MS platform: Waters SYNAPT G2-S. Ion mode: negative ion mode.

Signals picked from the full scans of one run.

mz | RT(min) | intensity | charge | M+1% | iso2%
281.0292 | 0.98 | 8.2e4 | - | - | -
191.1340 | 1.02 | 3.6e5 | - | - | -
344.0384 | 1.02 | 2.3e5 | - | - | -
252.9436 | 1.02 | 1.9e5 | - | - | -
196.9771 | 1.02 | 1.7e5 | - | - | -
240.0184 | 1.02 | 1.5e5 | - | - | -
295.0569 | 1.02 | 1.3e5 | - | - | -
218.0658 | 1.02 | 1.3e5 | - | - | -
206.9573 | 1.02 | 9.6e4 | - | - | -
239.0268 | 1.02 | 8.0e4 | - | - | -
162.0227 | 1.02 | 7.2e4 | - | - | -
178.9651 | 1.05 | 2.3e5 | - | - | -
172.0609 | 1.05 | 1.7e5 | - | - | -
323.0926 | 1.05 | 1.3e5 | - | - | -
198.9116 | 1.05 | 1.2e5 | - | - | -
266.9796 | 1.05 | 1.1e5 | - | - | -
422.0469 | 1.05 | 1.1e5 | - | - | -
143.0350 | 1.05 | 1.0e5 | - | - | -
334.8348 | 1.05 | 1.0e5 | - | - | -
308.0925 | 1.05 | 9.2e4 | - | - | -
724.7371 | 1.05 | 8.5e4 | - | - | -
310.0741 | 1.05 | 8.3e4 | - | - | -
371.0025 | 1.05 | 7.0e4 | - | - | -
241.0018 | 1.09 | 5.0e5 | - | - | -
210.9923 | 1.09 | 3.3e5 | - | - | -
309.0749 | 1.09 | 2.8e5 | - | - | -
368.8196 | 1.09 | 2.4e5 | - | - | -
646.6778 | 1.09 | 2.0e5 | - | - | -
133.0501 | 1.09 | 1.9e5 | - | - | -
272.0438 | 1.09 | 1.7e5 | - | - | -
766.6232 | 1.09 | 1.6e5 | - | - | -
570.7655 | 1.09 | 1.5e5 | - | - | -
515.8094 | 1.09 | 1.5e5 | - | - | -
744.6492 | 1.09 | 1.4e5 | - | - | -
398.9451 | 1.09 | 1.4e5 | - | - | -
635.7660 | 1.09 | 1.2e5 | - | - | -
226.9844 | 1.09 | 1.2e5 | - | - | -
728.6729 | 1.09 | 1.2e5 | - | - | -
598.7773 | 1.09 | 1.0e5 | - | - | -
550.8529 | 1.09 | 9.8e4 | - | - | -
363.9174 | 1.09 | 9.1e4 | - | - | -
325.0052 | 1.09 | 8.8e4 | - | - | -
296.9686 | 1.09 | 8.4e4 | - | - | -
528.8649 | 1.09 | 7.5e4 | - | - | -
619.7925 | 1.09 | 7.3e4 | - | - | -
370.8151 | 1.09 | 6.1e4 | - | - | -
356.8181 | 1.09 | 4.6e4 | - | - | -
237.0902 | 1.13 | 5.2e5 | - | - | -
165.0239 | 1.13 | 5.1e5 | - | - | -
373.1109 | 1.13 | 4.3e5 | - | - | -
326.9291 | 1.13 | 3.6e5 | - | - | -
206.9962 | 1.13 | 3.1e5 | - | - | -
144.0664 | 1.13 | 2.2e5 | - | - | -
298.0686 | 1.13 | 1.9e5 | - | - | -
408.9207 | 1.13 | 1.6e5 | - | - | -
341.0530 | 1.13 | 1.2e5 | - | - | -
392.9379 | 1.13 | 9.8e4 | - | - | -
544.8409 | 1.13 | 8.9e4 | - | - | -
382.9638 | 1.13 | 7.6e4 | - | - | -
186.0764 | 1.16 | 4.4e5 | - | - | -
204.0326 | 1.16 | 4.3e5 | - | - | -
275.0220 | 1.16 | 3.1e5 | - | - | -
418.9913 | 1.16 | 2.3e5 | - | - | -
308.9849 | 1.16 | 1.6e5 | - | - | -
145.0510 | 1.16 | 1.5e5 | - | - | -
301.1024 | 1.16 | 1.4e5 | - | - | -
379.8888 | 1.16 | 1.0e5 | - | - | -
584.8007 | 1.16 | 9.2e4 | - | - | -
190.9621 | 1.16 | 8.8e4 | - | - | -
287.9834 | 1.16 | 8.8e4 | - | - | -
568.8247 | 1.16 | 8.6e4 | - | - | -
539.0754 | 1.16 | 7.2e4 | - | - | -
252.0525 | 1.20 | 5.5e5 | - | - | -
125.0238 | 1.20 | 4.1e5 | - | - | -
216.0877 | 1.20 | 4.0e5 | - | - | -
274.9876 | 1.20 | 3.3e5 | - | - | -
220.9758 | 1.20 | 3.2e5 | - | - | -
176.9857 | 1.20 | 2.9e5 | - | - | -
200.0015 | 1.20 | 2.8e5 | - | - | -
160.0072 | 1.20 | 2.7e5 | - | - | -
226.0033 | 1.20 | 1.8e5 | - | - | -
399.9437 | 1.20 | 1.6e5 | - | - | -
207.9919 | 1.20 | 1.5e5 | - | - | -
415.9167 | 1.20 | 1.4e5 | - | - | -
289.0540 | 1.20 | 1.2e5 | - | - | -
363.0819 | 1.20 | 1.2e5 | - | - | -
323.9792 | 1.20 | 1.1e5 | - | - | -
651.7362 | 1.20 | 9.7e4 | - | - | -
313.0549 | 1.20 | 7.2e4 | - | - | -
517.8082 | 1.20 | 5.2e4 | - | - | -
233.0840 | 1.23 | 4.9e5 | - | - | -
231.9920 | 1.23 | 3.3e5 | - | - | -
338.0880 | 1.23 | 2.6e5 | - | - | -
394.0693 | 1.23 | 2.4e5 | - | - | -
515.0789 | 1.23 | 2.4e5 | - | - | -
387.1010 | 1.23 | 1.7e5 | - | - | -
243.0549 | 1.23 | 1.5e5 | - | - | -
142.0505 | 1.23 | 1.3e5 | - | - | -
248.0224 | 1.23 | 1.2e5 | - | - | -
499.8305 | 1.23 | 1.2e5 | - | - | -
